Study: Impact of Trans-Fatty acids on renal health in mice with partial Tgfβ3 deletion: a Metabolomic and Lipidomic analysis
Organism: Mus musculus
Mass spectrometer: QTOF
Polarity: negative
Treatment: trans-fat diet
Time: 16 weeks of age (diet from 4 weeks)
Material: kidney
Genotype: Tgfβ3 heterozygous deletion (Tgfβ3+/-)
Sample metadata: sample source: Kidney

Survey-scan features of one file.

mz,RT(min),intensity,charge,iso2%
1014.526,14.19,9.0e2,-,-
915.440,14.19,9.0e2,-,-
128.933,14.19,8.9e2,-,-
820.065,14.19,8.8e2,-,-
900.574,14.20,2.1e3,-,-
608.526,14.20,2.0e3,-,-
962.136,14.22,1.5e3,-,-
221.025,14.22,1.4e3,-,-
374.955,14.22,1.0e3,-,-
906.489,14.22,9.9e2,-,-
244.973,14.22,9.8e2,-,-
198.892,14.22,9.4e2,-,-
819.067,14.22,9.3e2,-,-
356.029,14.22,8.8e2,-,-
804.479,14.24,1.8e3,1,-
886.517,14.24,1.1e3,-,-
948.154,14.24,1.1e3,-,-
94.917,14.24,9.3e2,-,-
355.987,14.24,9.3e2,-,-
933.516,14.24,9.1e2,-,-
798.558,14.25,1.3e3,-,-
901.576,14.25,1.1e3,-,-
911.527,14.25,9.6e2,-,-
68.996,14.25,9.2e2,-,-
122.930,14.25,8.7e2,-,-
858.562,14.27,3.2e3,-,-
165.939,14.27,1.7e3,-,-
918.473,14.27,1.2e3,1,-
1001.434,14.27,9.3e2,-,-
786.564,14.29,3.1e3,1,-
934.451,14.29,2.4e3,-,-
933.446,14.29,2.2e3,-,-
1002.439,14.29,1.2e3,-,-
888.450,14.29,9.0e2,-,-
758.498,14.30,2.0e3,1,-
872.469,14.30,9.6e2,-,-
239.904,14.30,8.7e2,-,-
743.539,14.32,2.4e3,-,-
217.860,14.32,9.5e2,-,-
187.941,14.32,8.8e2,-,-
164.895,14.34,1.0e3,-,-
130.943,14.34,1.0e3,-,-
935.457,14.34,9.4e2,-,-
672.497,14.35,1.9e3,1,-
993.485,14.35,9.5e2,-,-
924.494,14.37,3.2e3,-,-
886.453,14.37,1.7e3,1,-
158.893,14.37,9.5e2,-,-
373.045,14.39,1.4e3,-,-
150.009,14.39,1.1e3,-,-
68.996,14.39,9.9e2,-,-
876.498,14.40,2.1e3,1,-
944.560,14.40,2.0e3,1,-
789.625,14.40,9.5e2,-,-
1047.433,14.40,8.6e2,-,-
925.498,14.42,1.7e3,-,-
992.480,14.44,1.5e3,-,-
863.503,14.44,1.3e3,1,-
946.492,14.44,1.2e3,1,-
970.498,14.44,9.1e2,-,-
226.026,14.44,8.8e2,-,-
892.537,14.44,8.7e2,-,-
978.440,14.45,3.0e3,-,-
895.475,14.45,2.7e3,1,-
830.525,14.45,2.3e3,-,-
963.471,14.45,1.1e3,-,-
885.449,14.47,1.6e3,-,-
952.464,14.47,1.4e3,1,-
980.445,14.47,1.2e3,-,-
968.485,14.49,2.6e3,-,-
926.494,14.49,2.1e3,1,-
769.538,14.49,1.6e3,-,-
850.492,14.49,1.1e3,-,-
822.481,14.49,9.5e2,-,-
719.542,14.50,2.9e3,1,-
862.498,14.50,2.4e3,-,-
864.449,14.50,1.8e3,1,31
303.233,14.50,1.7e3,-,-
1037.476,14.50,1.2e3,-,-
923.496,14.50,1.1e3,-,-
831.526,14.50,1.1e3,-,-
916.539,14.50,9.9e2,-,-
916.452,14.50,9.4e2,-,-
158.892,14.50,8.7e2,-,-
977.435,14.52,2.2e3,-,-
1023.439,14.52,1.3e3,1,-
941.477,14.52,1.3e3,-,-
899.505,14.52,1.0e3,-,-
1091.424,14.52,9.2e2,-,-
941.526,14.52,9.1e2,-,-
894.480,14.54,3.2e3,-,-
955.508,14.54,2.7e3,-,-
864.504,14.54,1.0e3,-,-
1046.428,14.55,1.4e3,-,-
976.502,14.55,1.4e3,-,-
1045.423,14.55,1.1e3,-,-
96.939,14.55,1.0e3,-,-
1105.464,14.55,8.6e2,-,-
915.537,14.57,2.0e3,-,-
962.467,14.57,1.9e3,-,-
969.490,14.57,1.8e3,-,-
951.464,14.57,1.5e3,-,-
979.443,14.59,1.5e3,-,-
914.454,14.59,1.4e3,-,-
913.520,14.59,1.0e3,-,-
281.248,14.59,1.0e3,-,-
1036.470,14.59,9.8e2,-,-
942.481,14.59,8.9e2,-,-
1030.455,14.62,1.0e3,-,-
342.979,14.62,8.9e2,-,-
991.538,14.64,2.4e3,2,-
928.493,14.64,1.3e3,-,-
1014.040,14.64,1.1e3,1,-
1044.490,14.64,9.4e2,-,-
904.543,14.65,1.2e3,-,-
953.442,14.65,1.1e3,-,-
977.505,14.65,9.2e2,-,-
893.549,14.67,1.1e3,-,-
1024.931,14.67,9.9e2,-,-
243.889,14.67,9.9e2,-,-
831.581,14.69,3.0e3,-,-
818.546,14.69,1.1e3,-,-
1000.942,14.69,1.0e3,-,-
859.569,14.69,9.8e2,-,-
460.000,14.69,9.0e2,-,-
991.036,14.70,2.3e3,-,-
922.566,14.70,1.8e3,-,-
1005.523,14.70,1.4e3,-,-
352.853,14.70,1.1e3,-,-
797.532,14.70,1.0e3,-,-
352.868,14.70,9.7e2,-,-
142.897,14.70,9.6e2,-,-
988.547,14.72,2.5e3,-,-
998.504,14.72,1.3e3,1,-
877.480,14.72,9.1e2,-,-
734.501,14.72,9.1e2,-,-
880.537,14.72,9.1e2,-,-
221.975,14.72,8.9e2,-,-
1066.491,14.72,8.7e2,-,-
882.489,14.74,1.8e3,1,-
892.446,14.74,1.8e3,1,-
891.438,14.74,1.5e3,-,-
856.588,14.74,1.1e3,-,-
908.447,14.74,1.1e3,-,-
902.584,14.74,9.2e2,-,-
964.548,14.75,1.9e3,1,-
1029.521,14.75,1.7e3,-,-
889.126,14.79,9.5e2,-,-
447.977,14.79,9.0e2,-,-
830.499,14.80,3.3e3,1,-
842.546,14.80,1.5e3,-,-
846.438,14.80,1.3e3,-,-
759.561,14.80,1.2e3,1,-
1056.533,14.80,9.5e2,-,-
954.444,14.80,9.4e2,-,-
329.029,14.80,8.8e2,-,-
963.465,14.80,8.7e2,-,-
847.441,14.82,1.1e3,-,-
136.909,14.82,9.9e2,-,-
989.549,14.84,1.5e3,-,-
841.579,14.84,1.2e3,-,-
1004.045,14.84,1.1e3,2,-
236.952,14.84,1.0e3,-,-
831.950,14.84,9.1e2,-,-
858.491,14.85,2.8e3,1,-
829.095,14.85,1.6e3,-,-
884.507,14.85,9.7e2,-,-
912.544,14.85,9.3e2,-,-
817.513,14.85,8.6e2,-,-
868.441,14.87,2.5e3,1,50
816.571,14.87,1.8e3,1,-
852.485,14.87,1.3e3,-,-
936.434,14.87,1.2e3,-,-
226.027,14.87,8.6e2,-,-
840.582,14.89,2.1e3,-,-
867.437,14.89,2.0e3,-,-
977.523,14.89,1.1e3,-,-
225.007,14.90,1.5e3,-,-
129.936,14.90,9.5e2,-,-
1041.547,14.94,1.0e3,-,-
860.497,14.94,9.1e2,-,-
248.967,14.94,8.8e2,-,-
1050.505,14.99,1.5e3,1,-
796.535,14.99,1.2e3,-,-
1013.528,15.00,2.2e3,-,-
794.550,15.00,2.0e3,-,-
983.526,15.00,1.7e3,-,-
777.562,15.02,2.3e3,-,-
1021.520,15.02,2.2e3,1,40
1009.540,15.02,1.3e3,-,-
352.857,15.02,1.3e3,-,-
1040.539,15.02,1.3e3,-,-
1002.517,15.02,1.2e3,-,-
700.524,15.04,2.5e3,-,-
1030.473,15.04,9.9e2,-,-
1052.476,15.04,8.8e2,-,-
982.520,15.05,3.0e3,-,-
1014.531,15.05,1.5e3,1,-
984.493,15.05,1.4e3,-,-
951.508,15.05,1.4e3,-,-
1016.503,15.05,9.7e2,1,-
338.874,15.05,9.2e2,-,-
985.467,15.07,1.8e3,-,-
967.539,15.07,1.6e3,-,-
795.545,15.07,1.4e3,-,-
986.504,15.07,1.1e3,-,-
777.604,15.07,1.0e3,-,-
999.525,15.07,9.4e2,-,-
988.930,15.07,9.2e2,-,-
942.549,15.07,9.0e2,-,-
802.611,15.09,2.9e3,-,-
981.523,15.09,2.4e3,-,-
966.537,15.09,1.6e3,-,-
1018.495,15.09,1.2e3,1,-
824.578,15.09,1.1e3,-,-
226.026,15.09,9.5e2,-,-
1053.462,15.10,9.9e2,-,-
1089.504,15.10,8.7e2,-,-
950.505,15.12,1.9e3,-,-
376.928,15.12,1.2e3,-,-
989.533,15.14,9.6e2,-,-
701.528,15.14,8.8e2,-,-
941.551,15.15,1.9e3,-,-
158.892,15.15,9.1e2,-,-
96.939,15.17,9.5e2,-,-
902.489,15.19,1.6e3,-,-
1004.688,15.19,1.2e3,-,-
821.559,15.19,1.1e3,-,-
295.991,15.19,9.6e2,-,-
236.951,15.19,9.4e2,-,-
1063.488,15.19,9.1e2,-,-
834.563,15.20,2.8e3,-,-
976.494,15.20,1.7e3,-,-
874.568,15.22,2.2e3,-,-
934.526,15.22,1.5e3,-,-
968.103,15.22,1.2e3,-,-
1140.760,15.24,1.3e3,1,-
835.560,15.25,1.5e3,-,-
920.463,15.25,1.5e3,-,-
709.465,15.25,1.2e3,-,-
900.949,15.25,9.2e2,-,-
307.856,15.27,9.3e2,-,-
987.457,15.27,8.8e2,-,-
948.563,15.29,1.1e3,-,-
761.519,15.30,2.1e3,1,-
921.482,15.30,9.6e2,-,-
970.479,15.30,9.2e2,-,-
917.451,15.32,3.1e3,-,-
986.451,15.32,1.6e3,-,-
1004.044,15.32,1.4e3,2,-
858.607,15.32,1.0e3,-,-
842.524,15.34,2.3e3,-,-
128.877,15.34,1.0e3,-,-
872.454,15.34,9.3e2,-,-
919.461,15.35,1.8e3,-,-
910.520,15.35,1.3e3,-,-
903.482,15.35,1.2e3,-,-
959.463,15.35,8.7e2,1,-
1150.746,15.37,1.5e3,1,-
161.894,15.37,9.9e2,-,-
952.502,15.39,1.7e3,-,-
534.019,15.39,8.6e2,-,-
936.470,15.40,2.1e3,1,-
674.512,15.40,1.6e3,1,-
879.491,15.40,1.2e3,-,-
68.996,15.40,8.7e2,-,-
928.565,15.42,1.5e3,-,-
896.464,15.44,1.1e3,-,-
136.910,15.44,1.0e3,-,-
1030.436,15.44,9.4e2,-,-
130.943,15.44,9.3e2,-,-
819.620,15.44,8.8e2,-,-
935.464,15.45,2.0e3,-,-
225.007,15.45,1.4e3,-,-
962.448,15.45,1.3e3,1,-
998.565,15.45,1.3e3,-,-
1030.703,15.45,1.2e3,1,-
926.511,15.47,2.0e3,1,-
1008.535,15.47,1.6e3,-,-
894.458,15.49,3.1e3,-,-
893.452,15.49,2.8e3,-,-
961.446,15.49,1.1e3,-,-
114.949,15.49,9.8e2,-,-
1004.455,15.49,8.8e2,-,-
946.576,15.50,2.4e3,-,-
1014.551,15.50,1.4e3,-,-
999.561,15.50,9.6e2,-,-
888.470,15.52,1.6e3,1,48
221.154,15.52,8.7e2,-,-
887.466,15.54,1.5e3,-,-
946.491,15.54,1.0e3,-,-
473.283,15.55,1.9e3,-,-
947.579,15.55,1.5e3,-,-
824.498,15.55,1.4e3,-,-
964.483,15.57,2.5e3,1,-
299.027,15.57,1.9e3,-,-
269.131,15.57,1.7e3,-,-
1047.437,15.57,1.2e3,-,-
916.467,15.59,2.1e3,-,-
303.233,15.59,2.0e3,-,-
943.487,15.59,1.5e3,1,-
915.538,15.59,1.4e3,-,-
1049.447,15.59,1.0e3,-,-
930.505,15.59,9.9e2,-,-
925.508,15.59,9.7e2,-,-
866.597,15.59,9.3e2,-,-
1036.993,15.59,9.1e2,-,-
850.499,15.59,8.7e2,-,-
970.500,15.60,3.0e3,1,-
866.465,15.60,3.0e3,1,32
864.512,15.60,2.5e3,1,-
1025.452,15.60,1.7e3,1,-
876.513,15.60,1.3e3,-,-
983.464,15.60,8.8e2,1,-
1093.439,15.60,8.8e2,-,-
979.450,15.62,3.2e3,-,-
240.061,15.62,2.6e3,-,-
851.516,15.62,1.9e3,1,-
880.519,15.62,1.8e3,1,-
874.515,15.62,1.1e3,-,-
447.064,15.62,8.9e2,-,-
770.561,15.64,2.9e3,-,-
953.474,15.64,2.5e3,1,-
929.510,15.64,1.7e3,-,-
948.508,15.64,1.6e3,1,-
1050.448,15.64,9.1e2,-,-
988.693,15.65,3.4e3,1,24
914.534,15.65,2.4e3,-,-
1048.442,15.65,2.0e3,-,-
928.516,15.65,1.5e3,-,-
1038.486,15.65,1.1e3,-,-
283.264,15.67,1.2e3,-,-
168.989,15.69,9.0e2,-,-
1032.472,15.70,1.1e3,1,-
771.568,15.74,1.1e3,-,-
955.547,15.75,1.2e3,-,-
889.568,15.77,3.0e3,-,-
736.529,15.77,1.8e3,1,-
828.627,15.77,1.5e3,-,-
225.007,15.77,1.3e3,-,-
761.577,15.79,3.1e3,-,-
241.058,15.79,1.6e3,-,-
967.556,15.79,1.5e3,-,-
847.567,15.79,1.0e3,-,-
962.466,15.79,9.2e2,-,-
904.568,15.80,2.0e3,-,-
902.598,15.80,1.1e3,1,-
827.629,15.82,2.4e3,-,-
991.566,15.82,1.6e3,-,-
1031.536,15.82,1.5e3,1,-
797.532,15.82,1.0e3,-,-
572.432,15.82,8.7e2,-,-
313.078,15.84,1.8e3,-,-
795.569,15.84,1.7e3,-,-
941.538,15.84,8.6e2,-,-
900.503,15.85,3.1e3,-,-
1023.440,15.85,1.4e3,-,-
976.520,15.85,1.1e3,-,-
390.906,15.85,9.6e2,-,-
941.476,15.85,9.4e2,-,-
978.445,15.85,9.0e2,-,-
966.562,15.87,2.3e3,-,-
242.985,15.87,9.0e2,-,-
815.599,15.89,3.1e3,1,-
1007.538,15.89,1.3e3,-,-
909.455,15.89,1.2e3,-,-
381.232,15.89,9.9e2,-,-
798.538,15.89,9.4e2,-,-
1014.709,15.90,2.8e3,1,24
956.456,15.90,1.4e3,1,-
735.476,15.90,1.2e3,-,-
1000.522,15.90,1.1e3,1,76
1024.443,15.90,9.8e2,-,-
990.564,15.92,2.4e3,-,-
636.557,15.94,3.1e3,1,-
901.506,15.94,1.7e3,-,-
225.007,15.94,1.1e3,-,-
910.456,15.95,2.1e3,-,-
128.932,15.95,9.2e2,-,-
882.585,15.97,1.2e3,-,-
896.607,15.97,1.1e3,-,-
704.554,15.97,1.1e3,-,-
1058.551,15.97,9.4e2,1,-
955.454,15.99,2.3e3,-,-
820.564,15.99,1.0e3,-,-
723.502,15.99,9.6e2,-,-
1052.523,15.99,9.3e2,-,-
239.903,15.99,9.2e2,-,-
137.899,15.99,8.7e2,-,-
142.897,16.00,1.2e3,-,-
123.004,16.02,1.1e3,-,-
985.540,16.02,9.2e2,-,-
962.141,16.04,1.4e3,-,-
294.181,16.04,1.2e3,-,-
129.936,16.04,1.0e3,-,-
57.951,16.04,8.7e2,-,-
818.586,16.05,1.6e3,1,-
255.010,16.05,9.7e2,-,-
1015.546,16.07,1.3e3,-,-
166.994,16.07,1.1e3,-,-
